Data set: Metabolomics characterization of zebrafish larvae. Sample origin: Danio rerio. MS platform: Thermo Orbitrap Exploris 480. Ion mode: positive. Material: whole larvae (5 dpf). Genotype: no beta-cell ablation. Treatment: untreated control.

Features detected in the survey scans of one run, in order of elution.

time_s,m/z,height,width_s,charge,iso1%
26,130.905,6.5e4,24,-,-
29,128.904,8.5e4,8,-,-
39,128.904,7.8e4,14,-,-
65,203.121,1.9e5,3,-,-
65,215.070,1.2e5,4,-,-
66,85.076,3.0e5,3,-,-
66,135.102,2.7e5,14,1,8
66,101.071,7.4e4,45,-,-
67,486.354,7.9e4,49,2,62
67,479.346,1.1e5,49,2,61
67,501.860,7.0e4,50,-,-
69,118.086,4.8e5,6,-,-
69,508.367,7.3e4,50,-,-
69,545.385,6.5e4,48,2,57
70,523.372,9.9e4,48,2,64
70,346.055,6.9e4,70,-,-
70,146.980,2.8e5,31,1,5
70,530.379,6.9e4,30,-,-
71,175.090,1.8e5,75,-,-
71,501.359,1.3e5,50,-,-
71,330.060,8.0e4,71,-,-
71,896.631,7.7e4,73,-,-
71,779.571,6.6e4,65,1,16
73,112.051,2.0e5,43,1,7
73,118.086,5.3e5,14,-,-
75,158.096,2.7e5,67,1,12
79,230.140,6.7e4,46,1,14
79,97.040,6.5e4,83,-,-
82,252.109,2.5e5,43,-,-
83,268.104,3.4e5,70,-,-
83,228.098,7.0e4,42,-,-
84,100.112,2.3e5,85,-,-
85,89.107,9.9e4,38,-,-
88,98.071,1.2e5,3,-,-
94,246.206,3.0e5,72,-,-
94,118.086,5.1e5,14,-,-
94,98.071,4.9e5,3,-,-
94,124.087,3.7e5,3,-,-
94,231.006,9.1e4,37,-,-
96,332.331,8.6e4,73,-,-
98,618.458,6.9e4,71,1,42
99,199.180,3.1e5,355,-,-
100,174.039,8.9e4,36,-,-
100,118.086,5.2e5,36,-,-
100,125.071,6.4e4,54,-,-
103,750.536,7.6e4,50,-,-
103,186.058,9.1e4,64,-,-
105,242.981,3.3e5,4,1,7
107,668.101,1.3e5,4,1,26
108,448.107,2.6e5,4,1,16
108,238.026,2.4e5,7,1,8
108,878.180,2.1e5,4,1,34
108,220.999,1.2e5,6,-,-
108,141.042,8.6e4,6,-,-
108,883.135,8.0e4,5,1,45
109,446.375,7.2e4,4,-,-
109,487.297,6.5e4,6,1,35
110,483.091,1.4e5,6,1,22
110,427.357,7.5e4,5,-,-
111,365.037,5.2e5,6,1,16
111,182.081,1.7e5,6,-,-
111,344.226,1.3e5,4,1,19
111,330.210,1.2e5,4,-,-
111,428.364,8.9e4,5,-,-
111,135.055,7.9e4,6,-,-
111,285.081,1.2e5,8,1,18
111,301.118,1.0e5,6,1,19
112,460.294,4.9e5,6,1,24
112,416.268,4.2e5,5,1,21
112,318.054,3.9e5,5,1,14
112,153.048,2.9e5,5,1,7
112,336.311,2.3e5,5,1,18
112,250.032,2.2e5,6,-,-
112,319.284,2.0e5,5,1,19
112,341.178,2.0e5,6,1,21
112,380.337,1.8e5,6,1,23
112,233.005,1.7e5,6,-,-
112,444.299,1.1e5,6,1,22
112,524.288,1.1e5,4,1,29
112,364.342,9.0e4,6,-,-
113,287.096,4.1e5,6,1,14
113,504.322,3.2e5,7,1,33
113,431.384,2.3e5,9,-,-
113,327.163,2.0e5,6,1,17
113,424.364,1.8e5,6,1,25
113,568.315,1.6e5,5,1,32
113,488.325,1.4e5,6,1,25
113,363.311,1.4e5,6,1,24
113,532.354,9.2e4,9,-,-
113,307.039,9.1e4,6,-,-
113,408.368,6.9e4,7,1,29
113,294.043,3.4e5,5,1,14
113,511.345,3.0e5,6,1,32
113,528.372,2.6e5,8,1,37
113,344.189,2.2e5,7,1,17
113,468.390,1.6e5,6,1,26
113,612.342,1.4e5,6,1,37
113,548.346,1.1e5,6,1,29
113,309.054,1.0e5,6,-,-
113,532.385,8.0e4,6,1,30
